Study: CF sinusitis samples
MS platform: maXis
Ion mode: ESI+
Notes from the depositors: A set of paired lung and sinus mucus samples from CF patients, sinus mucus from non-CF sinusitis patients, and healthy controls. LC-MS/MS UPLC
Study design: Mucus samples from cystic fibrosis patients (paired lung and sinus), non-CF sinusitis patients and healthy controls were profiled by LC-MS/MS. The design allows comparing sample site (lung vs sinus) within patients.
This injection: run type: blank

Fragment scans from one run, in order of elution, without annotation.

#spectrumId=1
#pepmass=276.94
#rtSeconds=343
* 108.71/43
* 121.03/45
* 121.10/42
* 134.94/100
* 155.46/44
* 162.93/46
* 172.91/51
* 194.91/45
* 195.91/42
* 198.93/69
* 201.91/54
* 201.95/58
* 204.42/54
* 212.92/84
* 214.92/44
* 216.94/87
* 222.43/42
* 230.92/45
* 234.96/61
* 240.94/47
* 252.93/44
* 261.93/43
END

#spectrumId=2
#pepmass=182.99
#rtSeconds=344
* 88.96/43
* 97.96/55
* 101.95/87
* 106.97/43
* 110.08/52
* 111.08/47
* 111.96/60
* 115.97/52
* 118.45/44
* 120.96/54
* 122.95/74
* 124.97/49
* 127.94/43
* 128.45/57
* 133.98/100
* 134.94/48
* 136.94/43
* 138.96/45
* 140.96/72
* 142.98/82
* 163.96/53
* 170.96/43
END

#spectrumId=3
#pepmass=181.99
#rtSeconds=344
* 86.26/43
* 96.94/50
* 101.95/46
* 102.02/65
* 102.97/50
* 110.97/39
* 116.93/100
* 118.95/40
* 122.95/76
* 128.97/35
* 133.99/47
* 134.48/48
* 134.94/52
* 138.96/49
* 140.96/44
* 142.99/43
* 152.96/48
* 156.97/65
* 158.97/44
* 170.96/42
* 172.96/37
* 176.98/73
END

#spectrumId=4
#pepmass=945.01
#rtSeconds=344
* 234.17/56
* 235.13/54
* 240.10/73
* 247.13/52
* 339.21/57
* 350.16/58
* 524.26/46
* 689.03/44
* 693.90/100
* 704.72/56
* 734.98/49
* 760.64/79
* 771.76/77
* 787.19/56
* 804.20/54
* 806.15/78
* 806.45/82
* 809.24/64
* 845.31/46
* 921.48/52
* 944.99/62
* 945.03/64
END

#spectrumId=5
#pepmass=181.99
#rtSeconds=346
* 97.47/50
* 97.96/52
* 97.99/52
* 105.07/57
* 109.10/39
* 116.93/56
* 118.93/38
* 122.95/85
* 126.98/56
* 127.94/42
* 133.98/51
* 134.94/39
* 140.96/96
* 141.03/46
* 142.94/52
* 142.99/43
* 154.99/45
* 158.97/37
* 160.97/41
* 173.89/40
* 176.98/100
* 177.99/55
END

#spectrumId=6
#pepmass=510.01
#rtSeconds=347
* 129.99/44
* 182.08/44
* 232.63/44
* 265.22/37
* 290.12/46
* 311.87/45
* 367.87/51
* 370.84/45
* 370.88/54
* 388.81/45
* 388.90/100
* 389.48/52
* 389.89/82
* 390.91/38
* 408.85/39
* 409.28/59
* 423.30/44
* 425.84/47
* 429.84/53
* 433.84/44
* 450.34/45
* 470.81/44
END

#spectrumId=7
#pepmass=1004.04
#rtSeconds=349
* 138.06/25
* 362.11/25
* 400.21/32
* 518.27/33
* 723.65/18
* 736.16/30
* 736.21/20
* 814.22/27
* 818.72/22
* 831.65/42
* 860.67/24
* 863.64/27
* 897.11/27
* 902.62/18
* 921.12/28
* 944.01/100
* 944.10/27
* 944.99/61
* 945.05/18
* 949.59/23
* 958.47/18
* 992.94/34
END

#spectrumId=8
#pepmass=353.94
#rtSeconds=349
* 169.04/45
* 190.02/61
* 212.92/85
* 218.88/45
* 228.62/60
* 230.93/100
* 237.95/49
* 247.91/60
* 248.87/50
* 252.95/48
* 254.94/55
* 274.89/56
* 275.89/59
* 276.87/56
* 288.90/46
* 294.91/50
* 302.32/70
* 313.92/50
* 320.91/67
* 327.93/47
* 330.90/50
* 332.80/51
END

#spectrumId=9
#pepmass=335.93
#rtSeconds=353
* 126.13/36
* 135.00/34
* 169.10/30
* 187.03/38
* 190.07/38
* 200.95/35
* 224.95/28
* 225.39/31
* 232.93/30
* 234.94/40
* 247.12/30
* 263.88/35
* 265.15/30
* 276.90/100
* 278.91/61
* 290.90/35
* 294.90/68
* 296.90/35
* 297.19/29
* 297.85/33
* 326.91/33
* 328.84/34
END

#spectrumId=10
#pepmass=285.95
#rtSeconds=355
* 140.96/50
* 212.92/56
* 213.46/48
* 220.92/48
* 224.91/54
* 225.39/52
* 240.91/48
* 244.91/80
* 244.94/69
* 246.94/57
* 252.92/52
* 258.42/65
* 261.17/48
* 262.42/53
* 262.93/47
* 262.95/59
* 269.92/100
* 270.42/50
* 273.45/46
* 276.97/46
* 278.95/47
* 283.93/55
END

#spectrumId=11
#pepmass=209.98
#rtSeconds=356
* 100.99/39
* 106.97/92
* 124.97/34
* 133.98/98
* 134.94/100
* 137.94/34
* 140.96/58
* 142.99/54
* 146.07/44
* 150.95/50
* 152.95/40
* 157.05/33
* 158.97/77
* 159.98/50
* 165.03/33
* 168.93/49
* 170.97/43
* 174.98/35
* 176.98/50
* 177.03/35
* 178.97/47
* 196.90/34
END

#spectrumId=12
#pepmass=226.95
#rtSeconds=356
* 97.99/38
* 101.95/34
* 104.97/43
* 117.96/43
* 126.97/46
* 135.30/37
* 140.92/34
* 140.96/53
* 143.95/57
* 159.98/35
* 160.91/53
* 167.97/53
* 168.93/42
* 182.08/46
* 184.09/57
* 185.97/34
* 191.95/38
* 193.96/75
* 196.91/34
* 200.96/100
* 222.11/36
* 222.89/43
END
